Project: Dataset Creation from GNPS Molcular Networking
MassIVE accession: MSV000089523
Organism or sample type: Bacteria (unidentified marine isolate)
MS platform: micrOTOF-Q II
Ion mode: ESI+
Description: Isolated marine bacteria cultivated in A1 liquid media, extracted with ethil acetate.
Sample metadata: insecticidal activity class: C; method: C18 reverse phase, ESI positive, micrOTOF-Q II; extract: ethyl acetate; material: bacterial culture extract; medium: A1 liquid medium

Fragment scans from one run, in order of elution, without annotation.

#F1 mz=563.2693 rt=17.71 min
mass: [561.328, 513.296, 467.280, 329.219, 369.222, 318.083, 130.050, 147.129, 347.057, 137.056, 248.102, 253.075, 102.063, 363.238]
rel_int: [100, 35, 30, 29, 26, 26, 22, 22, 22, 21, 21, 20, 20, 20]

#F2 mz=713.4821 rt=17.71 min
mass: [357.241, 358.248, 267.173, 387.246, 711.377, 321.210, 268.173, 341.236, 353.225, 431.246, 710.433, 345.217, 403.253, 319.260]
rel_int: [100, 36, 35, 10, 8, 8, 7, 7, 6, 6, 6, 5, 5, 5]

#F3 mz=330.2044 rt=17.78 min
mass: [295.220, 121.045, 328.345, 123.021, 277.208, 250.011, 311.223, 131.102, 328.124, 272.035, 323.108, 276.152, 275.198, 287.104]
rel_int: [100, 82, 81, 61, 57, 41, 40, 30, 30, 29, 28, 27, 24, 24]

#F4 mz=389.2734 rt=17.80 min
mass: [389.273, 373.189, 371.249, 372.246, 353.256, 109.073, 101.056, 335.236, 311.201, 121.061, 379.728, 284.159, 354.262, 142.086]
rel_int: [100, 51, 21, 11, 10, 9, 7, 7, 7, 6, 6, 6, 6, 5]

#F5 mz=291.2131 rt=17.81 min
mass: [273.195, 274.203, 95.083, 289.241, 175.066, 276.151, 91.059, 103.052, 98.074, 275.063, 125.091, 259.125, 255.187, 117.068]
rel_int: [100, 27, 6, 6, 6, 5, 4, 4, 4, 4, 3, 3, 3, 3]

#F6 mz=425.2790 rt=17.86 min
mass: [329.250, 311.234, 330.257, 105.067, 255.215, 283.236, 409.264, 107.083, 256.207, 410.253, 109.102, 313.214, 121.093, 347.248]
rel_int: [100, 15, 14, 12, 8, 8, 6, 5, 5, 5, 5, 5, 4, 4]

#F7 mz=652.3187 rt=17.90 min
mass: [359.176, 463.209, 445.207, 345.152, 273.137, 650.433, 341.160, 549.256, 427.194, 101.060, 259.111, 360.181, 617.288, 464.227]
rel_int: [100, 59, 58, 36, 24, 20, 19, 18, 16, 15, 15, 15, 13, 13]

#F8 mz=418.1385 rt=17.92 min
mass: [281.089, 418.145, 401.259, 277.227, 349.213, 119.079, 416.323, 302.105, 384.201, 105.069, 101.088, 143.084, 399.241, 383.188]
rel_int: [100, 32, 21, 16, 14, 13, 13, 12, 12, 11, 10, 10, 9, 9]

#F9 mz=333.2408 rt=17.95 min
mass: [317.223, 289.226, 297.219, 298.218, 315.235, 121.057, 97.058, 119.081, 105.074, 299.198, 318.223]
rel_int: [100, 29, 28, 9, 6, 6, 5, 5, 5, 3, 3]

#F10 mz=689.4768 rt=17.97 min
mass: [333.241, 317.225, 289.227, 335.229, 334.244, 297.222, 357.241, 687.400, 358.238, 261.163, 318.227, 336.238, 331.169, 455.189]
rel_int: [100, 82, 37, 29, 27, 25, 24, 12, 9, 7, 6, 6, 6, 5]

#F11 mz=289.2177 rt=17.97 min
mass: [289.215, 273.192, 271.197, 109.062, 97.071, 119.089, 129.073, 105.078, 108.073, 132.051, 269.092, 212.144, 95.043, 262.170]
rel_int: [100, 43, 36, 33, 24, 22, 19, 18, 17, 16, 15, 14, 14, 14]

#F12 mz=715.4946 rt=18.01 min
mass: [359.256, 357.241, 360.262, 358.244, 269.189, 341.238, 97.061, 270.188, 361.259]
rel_int: [100, 55, 22, 18, 16, 8, 5, 4, 3]

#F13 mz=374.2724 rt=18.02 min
mass: [357.239, 358.245, 109.062, 97.063, 267.166, 359.249, 339.230, 359.172, 372.284, 117.064, 355.244, 105.070, 93.063, 262.099]
rel_int: [100, 24, 14, 12, 9, 8, 8, 7, 6, 5, 5, 4, 4, 4]

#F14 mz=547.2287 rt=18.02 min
mass: [547.226, 305.074, 384.204, 545.320, 530.224, 379.230, 511.300, 417.327, 317.223, 424.165, 109.064, 306.095, 386.198, 325.162]
rel_int: [100, 23, 11, 9, 5, 4, 4, 4, 4, 4, 4, 4, 4, 4]

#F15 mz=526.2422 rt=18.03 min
mass: [283.093, 265.081, 136.038, 523.380, 266.081, 526.247, 108.059, 95.084, 141.090, 284.087, 102.055, 137.043, 126.053, 154.045]
rel_int: [100, 98, 82, 22, 20, 18, 16, 16, 14, 13, 12, 11, 10, 10]

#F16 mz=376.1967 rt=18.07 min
mass: [357.241, 359.175, 358.248, 360.166, 101.054, 273.118, 343.178, 169.090, 300.068, 105.065, 374.254, 109.071, 157.099, 340.226]
rel_int: [100, 85, 51, 25, 24, 22, 18, 18, 18, 16, 14, 13, 13, 13]

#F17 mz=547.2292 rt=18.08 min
mass: [547.234, 305.080, 384.194, 545.291, 359.250, 265.135, 394.180, 269.176, 303.095, 109.097, 385.190, 513.298, 471.217, 293.192]
rel_int: [100, 34, 26, 17, 15, 14, 11, 11, 10, 9, 9, 9, 8, 8]

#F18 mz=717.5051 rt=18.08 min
mass: [359.258, 357.234, 269.192, 360.256, 270.190, 95.080, 358.241, 361.272, 715.397, 341.231, 361.180, 107.088, 586.122, 303.212]
rel_int: [100, 21, 17, 14, 9, 8, 8, 7, 7, 6, 6, 5, 5, 5]

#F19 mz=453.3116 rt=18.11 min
mass: [453.310, 392.297, 451.287, 419.247, 269.188, 362.240, 437.280, 393.297, 91.047, 403.254, 111.094, 105.063, 338.098, 109.109]
rel_int: [100, 29, 9, 5, 5, 5, 4, 4, 4, 4, 4, 4, 3, 3]

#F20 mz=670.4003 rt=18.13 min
mass: [431.256, 652.368, 359.250, 325.183, 668.335, 489.299, 429.122, 368.206, 95.085, 286.110, 293.714, 367.185, 379.204, 351.117]
rel_int: [100, 39, 29, 27, 27, 25, 24, 24, 22, 22, 21, 21, 20, 20]

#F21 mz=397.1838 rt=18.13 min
mass: [280.144, 308.139, 98.096, 129.068, 282.141, 119.089, 105.068, 380.259, 315.236, 395.322, 363.227, 281.138, 99.094, 301.189]
rel_int: [100, 20, 16, 14, 14, 14, 13, 13, 12, 12, 12, 11, 11, 10]

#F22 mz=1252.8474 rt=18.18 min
mass: [1252.835, 559.228, 536.237, 689.365, 923.231, 780.718, 578.276, 583.277, 622.385, 888.044, 426.085, 669.254, 950.495, 676.512]
rel_int: [100, 5, 2, 2, 2, 2, 2, 2, 2, 2, 2, 2, 2, 2]

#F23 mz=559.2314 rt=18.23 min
mass: [559.226, 396.205, 305.073, 557.343, 556.304, 272.302, 521.323, 320.081, 527.350, 545.372, 107.079, 109.052, 133.093, 539.248]
rel_int: [100, 22, 18, 15, 13, 10, 9, 8, 8, 7, 6, 6, 6, 6]

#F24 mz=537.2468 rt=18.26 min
mass: [279.095, 136.036, 265.090, 283.090, 297.111, 109.100, 108.040, 137.044, 535.359, 154.051, 95.079, 266.083, 284.098, 523.305]
rel_int: [100, 93, 67, 61, 56, 35, 13, 13, 12, 11, 11, 11, 10, 9]

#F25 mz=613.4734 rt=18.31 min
mass: [307.239, 289.230, 308.240, 290.233]
rel_int: [100, 40, 15, 6]

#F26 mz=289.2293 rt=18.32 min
mass: [289.231, 121.039, 95.085, 265.085, 91.049, 110.101, 262.144, 149.155, 287.139, 271.131, 212.996, 129.069, 124.908, 104.984]
rel_int: [100, 9, 9, 7, 6, 6, 6, 6, 6, 5, 4, 3, 3, 3]

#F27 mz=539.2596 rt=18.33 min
mass: [136.037, 307.236, 297.110, 279.098, 537.279, 289.227, 412.285, 329.219, 108.042, 271.224, 141.086, 341.185, 523.347, 347.162]
rel_int: [100, 92, 87, 75, 37, 27, 23, 22, 22, 18, 18, 17, 17, 16]

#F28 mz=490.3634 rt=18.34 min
mass: [490.366, 472.347, 473.356, 121.036, 107.085, 474.333, 275.129, 359.262, 335.293, 446.376, 488.292, 265.158, 455.337, 471.311]
rel_int: [100, 86, 44, 22, 11, 9, 7, 7, 6, 6, 6, 6, 5, 5]

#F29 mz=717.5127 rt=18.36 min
mass: [359.259, 360.262, 269.190, 341.244, 270.194, 361.263, 287.200]
rel_int: [100, 28, 15, 8, 3, 3, 3]

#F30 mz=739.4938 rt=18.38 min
mass: [381.238, 382.242, 422.266, 359.255, 307.244, 383.228]
rel_int: [100, 29, 11, 8, 7, 6]

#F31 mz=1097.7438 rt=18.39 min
mass: [381.240, 739.489, 740.491, 382.241, 422.262, 423.267, 741.496, 360.258, 383.247, 359.253]
rel_int: [100, 69, 38, 26, 26, 10, 8, 7, 5, 3]

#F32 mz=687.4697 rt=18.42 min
mass: [329.220, 327.203, 330.223, 312.134, 328.206, 289.224, 359.268, 307.234, 313.141, 331.070, 379.187, 386.242, 121.098, 685.354]
rel_int: [100, 35, 23, 15, 13, 12, 11, 7, 5, 4, 4, 4, 4, 4]

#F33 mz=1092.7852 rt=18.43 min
mass: [359.257, 717.507, 718.502, 381.235, 739.489, 360.253, 341.246, 719.499, 269.183, 737.359, 422.281, 735.431, 380.234, 701.432]
rel_int: [100, 72, 44, 38, 35, 15, 13, 13, 12, 11, 9, 9, 7, 7]

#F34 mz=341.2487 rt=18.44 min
mass: [323.114, 341.252, 91.055, 299.054, 108.060, 119.085, 131.081, 339.189, 95.078, 324.275, 322.251, 105.068, 130.022, 317.074]
rel_int: [100, 80, 44, 43, 36, 36, 35, 33, 29, 29, 28, 27, 25, 25]

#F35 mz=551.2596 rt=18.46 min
mass: [279.095, 136.036, 551.257, 109.097, 297.108, 307.242, 255.156, 549.288, 533.304, 411.326, 519.328, 293.179, 501.322, 280.108]
rel_int: [100, 91, 64, 51, 47, 42, 25, 21, 15, 15, 15, 15, 15, 13]

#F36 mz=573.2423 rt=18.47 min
mass: [571.328, 289.208, 283.177, 327.224, 359.261, 319.087, 318.120, 142.057, 392.140, 363.174, 325.127, 555.378, 509.207, 105.074]
rel_int: [100, 77, 71, 69, 61, 58, 57, 53, 48, 46, 44, 44, 40, 39]

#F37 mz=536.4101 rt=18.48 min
mass: [536.409, 534.392, 109.105, 291.126, 495.303, 519.314, 499.310, 307.239, 383.173, 105.081, 465.270, 282.730, 341.237, 317.278]
rel_int: [100, 14, 7, 7, 5, 4, 3, 3, 3, 3, 3, 3, 3, 3]

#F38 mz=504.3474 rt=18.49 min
mass: [487.323, 504.351, 488.330, 335.296, 336.295, 279.223, 317.140, 484.376, 502.266, 350.261, 111.041, 93.068, 113.105, 407.230]
rel_int: [100, 99, 22, 9, 6, 6, 6, 6, 5, 5, 5, 4, 4, 4]

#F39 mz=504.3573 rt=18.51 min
mass: [487.326, 504.354, 488.335, 489.337, 502.274, 469.321, 270.163, 486.376, 335.293, 309.068, 202.176, 120.045, 444.329, 109.062]
rel_int: [100, 73, 17, 10, 9, 9, 7, 7, 7, 6, 6, 6, 5, 5]

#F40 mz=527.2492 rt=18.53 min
mass: [527.248, 427.190, 327.134, 323.144, 498.387, 423.181, 525.302, 415.225, 269.174, 495.258, 321.175, 424.186, 370.130, 386.210]
rel_int: [100, 6, 6, 6, 5, 4, 4, 3, 3, 2, 2, 2, 2, 2]

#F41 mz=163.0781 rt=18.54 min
mass: [105.070, 103.052, 106.065, 120.035, 104.062, 104.982]
rel_int: [100, 42, 23, 14, 13, 5]

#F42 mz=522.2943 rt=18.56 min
mass: [101.057, 301.161, 270.073, 288.086, 287.142, 520.381, 305.159, 319.180, 387.202, 369.189, 302.169, 300.086, 520.227, 506.416]
rel_int: [100, 81, 50, 41, 38, 33, 27, 21, 21, 16, 15, 15, 15, 14]

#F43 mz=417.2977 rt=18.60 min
mass: [381.280, 417.299, 363.265, 382.285, 399.275, 97.061, 364.272, 268.187, 323.235, 113.091, 105.073, 415.314, 400.262, 305.225]
rel_int: [100, 82, 46, 24, 16, 14, 12, 12, 10, 10, 8, 7, 7, 7]

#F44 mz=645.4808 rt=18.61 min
mass: [645.479, 643.394, 417.279, 118.085, 154.092, 418.299, 340.088, 130.037, 110.087, 316.320, 91.054, 439.274, 627.390, 609.396]
rel_int: [100, 12, 11, 9, 9, 7, 7, 7, 7, 7, 7, 7, 5, 5]

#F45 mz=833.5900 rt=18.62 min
mass: [417.303, 418.296, 316.318, 401.246, 468.169, 382.283, 419.154, 280.187, 441.276, 421.199, 384.110, 483.211, 263.101, 439.169]
rel_int: [100, 47, 28, 25, 19, 17, 15, 15, 15, 15, 14, 14, 14, 14]

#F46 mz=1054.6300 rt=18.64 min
mass: [1036.611, 1054.618, 1037.587, 696.400, 298.153, 481.263, 341.244, 669.424, 446.136, 668.440, 543.381, 582.299, 648.190, 1038.618]
rel_int: [100, 92, 56, 43, 30, 29, 25, 24, 23, 22, 20, 20, 20, 20]

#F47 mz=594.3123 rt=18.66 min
mass: [101.056, 287.148, 373.186, 273.135, 387.204, 305.161, 491.250, 405.208, 473.245, 359.169, 388.208, 274.137, 459.228, 391.187]
rel_int: [100, 77, 73, 56, 48, 47, 43, 41, 25, 22, 21, 19, 18, 18]

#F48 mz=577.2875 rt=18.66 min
mass: [575.293, 341.201, 95.047, 107.099, 277.162, 544.271, 354.244, 311.208, 139.057, 387.202, 574.313, 101.055, 373.204, 534.204]
rel_int: [100, 81, 67, 56, 50, 48, 45, 42, 40, 40, 40, 39, 38, 38]

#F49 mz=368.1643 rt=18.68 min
mass: [322.154, 368.160, 327.205, 107.081, 323.154, 325.174, 331.241, 335.225, 255.067, 328.195, 349.235, 125.095, 105.064, 326.203]
rel_int: [100, 58, 30, 16, 16, 16, 15, 15, 15, 13, 11, 11, 11, 11]

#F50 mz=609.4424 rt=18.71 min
mass: [305.224, 287.214, 306.227, 288.216, 109.100, 111.115, 307.229]
rel_int: [100, 55, 24, 12, 10, 4, 3]

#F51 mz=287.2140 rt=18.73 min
mass: [287.214, 109.096, 101.998, 127.109, 109.998, 107.099, 285.171, 113.050, 91.052, 130.069, 108.076, 134.079, 271.164, 196.065]
rel_int: [100, 12, 5, 5, 4, 4, 4, 4, 4, 4, 3, 3, 3, 3]

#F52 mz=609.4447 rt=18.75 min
mass: [305.226, 287.213, 306.228, 109.100, 288.217, 111.115, 307.230, 121.039, 135.055]
rel_int: [100, 74, 34, 31, 15, 11, 4, 3, 3]

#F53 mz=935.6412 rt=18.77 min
mass: [327.205, 328.209, 632.425, 633.427, 631.419, 329.209, 634.429]
rel_int: [100, 67, 55, 34, 22, 19, 6]

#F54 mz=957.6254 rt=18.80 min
mass: [349.185, 654.405, 350.193, 653.404, 655.410, 327.202, 351.188, 328.207, 391.213, 657.407, 352.208]
rel_int: [100, 70, 46, 37, 33, 14, 13, 9, 4, 4, 3]

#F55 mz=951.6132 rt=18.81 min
mass: [343.178, 345.177, 344.181, 648.397, 649.392, 647.384, 650.392, 346.175, 653.389, 305.216, 327.199, 689.410]
rel_int: [100, 65, 58, 35, 25, 19, 12, 10, 5, 4, 4, 3]

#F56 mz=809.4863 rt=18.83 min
mass: [305.224, 287.210, 288.217, 306.225, 327.206, 507.256, 289.210]
rel_int: [100, 68, 21, 19, 7, 6, 3]

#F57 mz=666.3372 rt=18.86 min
mass: [305.222, 359.163, 327.204, 459.216, 287.203, 363.273, 377.179, 477.227, 328.210, 306.222, 273.133, 563.277, 445.213, 341.158]
rel_int: [100, 75, 57, 43, 38, 28, 26, 22, 21, 21, 20, 20, 20, 19]

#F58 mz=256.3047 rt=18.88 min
mass: [177.157, 129.042, 126.850, 121.100, 168.201]
rel_int: [100, 91, 88, 74, 37]

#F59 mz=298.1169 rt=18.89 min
mass: [298.118, 91.048, 252.110, 280.226, 281.138, 185.069, 107.083, 121.094, 141.047, 145.113, 108.041, 296.179, 110.053, 109.097]
rel_int: [100, 52, 25, 25, 23, 16, 14, 14, 13, 13, 13, 13, 12, 12]

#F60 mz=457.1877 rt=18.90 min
mass: [314.127, 342.121, 315.141, 316.134, 455.302, 372.155, 105.059, 423.272, 267.173, 280.246, 120.075, 441.289]
rel_int: [100, 30, 14, 10, 9, 6, 5, 4, 3, 3, 3, 3]
